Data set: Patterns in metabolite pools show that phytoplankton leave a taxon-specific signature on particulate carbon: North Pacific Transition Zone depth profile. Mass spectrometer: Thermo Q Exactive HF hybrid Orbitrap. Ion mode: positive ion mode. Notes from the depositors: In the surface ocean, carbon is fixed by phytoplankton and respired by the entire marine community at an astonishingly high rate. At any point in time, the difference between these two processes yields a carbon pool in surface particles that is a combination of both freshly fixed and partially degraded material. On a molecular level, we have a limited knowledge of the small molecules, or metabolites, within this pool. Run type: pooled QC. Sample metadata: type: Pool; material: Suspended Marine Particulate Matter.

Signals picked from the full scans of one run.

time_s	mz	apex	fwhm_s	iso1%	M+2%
404	244.133	3.8e4	15	-	-
404	200.128	3.3e4	6	-	-
405	159.028	9.4e4	20	-	-
405	76.014	6.1e4	24	-	-
405	239.111	4.5e4	7	-	-
405	130.134	4.5e4	60	-	-
405	211.301	4.4e4	5	-	-
405	163.075	3.3e4	5	-	-
406	149.060	4.9e4	6	-	-
406	280.121	4.8e4	39	-	-
406	403.130	4.6e4	12	-	-
406	213.143	4.5e4	13	-	-
406	461.168	4.1e4	16	-	-
406	519.936	1.1e5	26	-	-
406	76.125	1.1e5	11	-	-
406	356.889	7.2e4	20	-	-
406	63.058	4.8e4	13	-	-
406	154.073	3.5e4	4	-	-
407	60.045	1.3e5	17	-	-
407	168.150	1.0e5	26	-	-
407	472.894	6.3e4	27	-	-
407	246.134	5.7e4	71	-	-
407	99.092	4.6e4	8	-	-
407	199.181	3.6e4	10	-	-
408	76.248	1.8e5	6	-	-
408	491.060	1.3e5	15	-	-
408	413.410	8.9e4	12	-	-
408	128.954	4.2e4	5	-	-
408	151.624	4.1e4	7	-	-
409	713.027	1.6e5	21	-	-
409	421.200	6.8e4	62	-	-
409	413.161	6.4e4	25	-	-
409	91.030	6.1e4	6	-	-
409	430.008	5.7e4	11	-	-
409	165.071	5.5e4	27	-	-
409	301.176	4.6e4	7	-	-
409	385.899	4.1e4	4	-	-
410	195.123	8.0e4	22	-	-
410	97.992	6.8e4	20	-	-
410	95.044	5.0e4	22	-	-
410	196.145	4.1e4	8	-	-
410	456.153	3.9e4	6	-	-
411	76.027	1.6e5	21	-	-
411	522.415	9.5e4	21	-	-
411	553.977	7.8e4	20	-	-
412	193.155	2.6e5	19	-	-
412	465.045	2.4e5	18	-	-
412	117.103	2.2e5	20	-	-
412	208.033	2.0e5	15	-	-
412	301.139	1.8e5	25	-	-
412	271.953	8.3e4	21	-	-
412	246.145	4.8e4	58	-	-
413	215.064	1.7e5	15	-	-
413	76.028	1.2e5	9	-	-
413	242.075	9.9e4	16	-	-
413	551.979	9.8e4	20	-	-
413	150.666	7.5e4	12	-	-
413	267.088	7.0e4	12	-	-
413	358.019	6.5e4	11	-	-
413	242.223	4.4e4	25	-	-
414	127.073	1.6e5	16	-	-
414	303.997	1.4e5	13	-	-
414	580.988	1.4e5	16	-	-
414	294.968	1.2e5	21	-	-
414	124.041	9.7e4	24	-	-
414	76.041	8.1e4	13	-	-
414	104.107	6.9e4	17	-	-
414	256.059	5.3e4	50	-	-
414	200.128	3.6e4	14	-	-
415	431.003	2.0e5	24	-	-
415	240.077	1.9e5	16	-	-
415	301.999	1.6e5	18	-	-
415	517.938	1.4e5	24	-	-
415	296.966	1.1e5	20	-	-
415	329.010	9.6e4	18	-	-
415	331.008	9.4e4	15	-	-
415	245.117	7.7e4	13	-	-
415	358.888	7.4e4	23	-	-
415	227.531	6.2e4	22	-	-
415	287.163	4.8e4	18	-	-
415	76.030	4.0e4	7	-	-
415	323.175	8.8e4	21	-	-
415	356.021	6.3e4	15	-	-
415	165.062	4.5e4	20	-	-
415	329.623	4.4e4	25	-	-
416	578.990	1.5e5	17	-	-
416	715.025	6.5e4	19	-	-
416	360.885	3.8e4	12	-	-
417	60.045	1.5e5	17	-	-
417	180.027	6.0e4	16	-	-
417	244.118	5.3e4	24	-	-
417	193.002	3.9e4	11	-	-
418	76.111	2.3e5	4	-	-
418	316.285	4.3e4	13	-	-
419	76.042	1.4e5	9	-	-
419	181.155	8.1e4	9	-	-
420	113.048	1.2e5	11	-	-
420	136.076	3.8e4	15	-	-
421	345.120	1.4e5	11	-	-
421	387.978	5.4e4	26	-	-
